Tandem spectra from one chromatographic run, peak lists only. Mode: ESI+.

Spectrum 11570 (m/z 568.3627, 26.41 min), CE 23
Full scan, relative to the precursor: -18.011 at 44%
**INTENSE [over 33%]** 461.985	440.764	426.049	411.379	379.305	253.145	228.961	205.134	174.160	82.002	69.005	64.902

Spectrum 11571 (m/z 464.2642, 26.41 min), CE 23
**INTENSE [over 33%]** 448.926	228.968	202.066	151.643	97.659	85.467	84.494	75.473	74.131	66.322	66.238

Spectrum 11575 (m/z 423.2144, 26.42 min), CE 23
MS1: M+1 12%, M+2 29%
**INTENSE [over 33%]** 423.214
**FAINT [up to 8%]** 345.972	260.795	248.305	240.247	228.970	221.757	153.113	104.942	94.910

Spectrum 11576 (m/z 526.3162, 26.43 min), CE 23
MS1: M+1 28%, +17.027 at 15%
**INTENSE [over 33%]** 386.116	377.992	295.964	228.959	176.144	109.955	93.110	79.922	55.901

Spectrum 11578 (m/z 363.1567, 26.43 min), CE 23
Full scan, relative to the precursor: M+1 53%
**INTENSE [over 33%]** 363.157
**MODERATE [8 to 33%]** 233.055
**FAINT [up to 8%]** 251.891	250.859	241.841	180.018	90.956	67.964

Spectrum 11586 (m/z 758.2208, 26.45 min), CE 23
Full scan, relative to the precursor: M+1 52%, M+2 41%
**INTENSE [over 33%]** 503.107	429.088	415.036	359.028	355.071	299.061	281.051
**MODERATE [8 to 33%]** 341.018	239.095	225.043	221.084	202.089	149.045
**FAINT [up to 8%]** 537.330	403.804	287.324	228.969	167.056	117.853	105.142	96.944

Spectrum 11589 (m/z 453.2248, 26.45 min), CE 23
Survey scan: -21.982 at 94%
**INTENSE [over 33%]** 453.225
**MODERATE [8 to 33%]** 402.917	385.384	305.759	228.963	196.183	100.851	50.925
**FAINT [up to 8%]** 299.302	117.839	88.956

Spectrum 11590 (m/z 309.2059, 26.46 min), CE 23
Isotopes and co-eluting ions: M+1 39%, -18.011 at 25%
**INTENSE [over 33%]** 300.177	233.116	228.961	155.931	138.013	72.893	56.940

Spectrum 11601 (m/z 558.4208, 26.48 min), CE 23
**INTENSE [over 33%]** 431.815	280.980	228.963	133.086	128.848	119.075	89.060	65.944

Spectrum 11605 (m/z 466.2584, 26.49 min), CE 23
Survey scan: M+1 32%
**INTENSE [over 33%]** 228.968	74.067
**MODERATE [8 to 33%]** 136.940	109.988	95.906

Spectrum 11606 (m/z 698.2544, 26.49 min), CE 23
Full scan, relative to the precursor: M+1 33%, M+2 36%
**INTENSE [over 33%]** 466.140	464.902	228.962	176.511	159.713	155.589	147.555	135.676	127.771	103.504	94.359

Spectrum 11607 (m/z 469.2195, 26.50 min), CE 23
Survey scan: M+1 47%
**INTENSE [over 33%]** 469.220
**MODERATE [8 to 33%]** 228.965
**FAINT [up to 8%]** 342.171	171.832	113.051	73.915	67.903

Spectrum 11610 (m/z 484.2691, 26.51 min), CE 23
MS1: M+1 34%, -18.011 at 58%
**INTENSE [over 33%]** 484.275
**MODERATE [8 to 33%]** 467.358	228.965	133.086	89.060
**FAINT [up to 8%]** 462.926	302.969	109.899	97.128	57.947

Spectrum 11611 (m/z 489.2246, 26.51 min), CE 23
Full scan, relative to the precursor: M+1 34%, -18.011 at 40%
**INTENSE [over 33%]** 489.225
**FAINT [up to 8%]** 302.111	265.105	228.968	80.900	77.021

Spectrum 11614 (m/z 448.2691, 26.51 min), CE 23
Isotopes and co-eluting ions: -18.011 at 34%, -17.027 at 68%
**INTENSE [over 33%]** 430.151	416.077	310.210	202.935

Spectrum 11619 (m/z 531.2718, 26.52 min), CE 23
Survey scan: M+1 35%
**INTENSE [over 33%]** 531.271
**FAINT [up to 8%]** 236.163	228.964	159.804	149.182

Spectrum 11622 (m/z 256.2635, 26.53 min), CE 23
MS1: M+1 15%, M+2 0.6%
**INTENSE [over 33%]** 256.263

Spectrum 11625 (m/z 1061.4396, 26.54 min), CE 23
**INTENSE [over 33%]** 1017.527	717.693	627.275	228.974	228.961	202.066	145.970

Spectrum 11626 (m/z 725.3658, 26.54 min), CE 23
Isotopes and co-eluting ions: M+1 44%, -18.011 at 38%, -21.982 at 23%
**INTENSE [over 33%]** 725.366
**FAINT [up to 8%]** 319.848	267.753	202.089	192.910

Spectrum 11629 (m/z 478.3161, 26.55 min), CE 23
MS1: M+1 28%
**INTENSE [over 33%]** 313.379	228.970	228.957	154.895	59.021

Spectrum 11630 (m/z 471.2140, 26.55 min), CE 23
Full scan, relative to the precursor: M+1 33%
**INTENSE [over 33%]** 471.213
**FAINT [up to 8%]** 344.986	291.199	240.749	228.968	166.957	102.916	82.976	59.918

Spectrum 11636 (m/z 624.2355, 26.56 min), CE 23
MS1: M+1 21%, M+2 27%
**INTENSE [over 33%]** 537.374	336.257	325.957	239.095	202.066

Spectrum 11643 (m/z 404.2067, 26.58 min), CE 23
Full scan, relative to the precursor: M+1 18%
**INTENSE [over 33%]** 264.192	213.173	174.116	113.977	88.978

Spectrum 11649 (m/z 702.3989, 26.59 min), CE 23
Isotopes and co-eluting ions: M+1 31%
**INTENSE [over 33%]** 688.032	624.551	503.307	228.963	177.112	133.086	99.047	89.060
**MODERATE [8 to 33%]** 643.408	469.173	252.300	164.920	115.068	80.869

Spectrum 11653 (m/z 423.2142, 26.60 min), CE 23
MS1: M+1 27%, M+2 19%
**INTENSE [over 33%]** 423.214
**FAINT [up to 8%]** 419.005	341.151	228.964	133.086	89.060

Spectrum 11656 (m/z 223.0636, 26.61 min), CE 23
**INTENSE [over 33%]** 223.064
**MODERATE [8 to 33%]** 181.123	66.093

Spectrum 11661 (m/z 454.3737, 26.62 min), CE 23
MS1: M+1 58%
**INTENSE [over 33%]** 437.345	426.291	313.814	256.781	228.973	228.959	206.892	163.972	147.915	118.062	89.060	88.978	84.032	82.936	55.921	55.012

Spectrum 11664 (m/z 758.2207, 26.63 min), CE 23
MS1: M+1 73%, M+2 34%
**INTENSE [over 33%]** 503.107	429.089	415.037	355.071	299.062	281.051	202.078
**MODERATE [8 to 33%]** 758.219	359.030	341.017	239.095	228.971	225.043	221.085	184.074	167.056	149.045
**FAINT [up to 8%]** 377.862	351.995	313.228	203.083

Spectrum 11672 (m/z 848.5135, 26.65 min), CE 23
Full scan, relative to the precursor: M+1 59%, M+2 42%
**INTENSE [over 33%]** 373.216	230.152	228.965	210.058	195.943	177.112	133.086	114.094	105.070	89.060

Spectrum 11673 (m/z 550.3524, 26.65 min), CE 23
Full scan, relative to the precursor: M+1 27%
**INTENSE [over 33%]** 299.175	228.963	223.176	88.978

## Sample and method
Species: Homo sapiens
MS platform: Thermo Orbitrap Exploris 240
Strain: HFF-hTERT fibroblasts
Material: cultured fibroblast cells
Time: 48 hours post infection
Treatment: HCMV infection (TB40/E-GFP)
This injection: sample source: Primary human fibroblast cells (HFF)
Study: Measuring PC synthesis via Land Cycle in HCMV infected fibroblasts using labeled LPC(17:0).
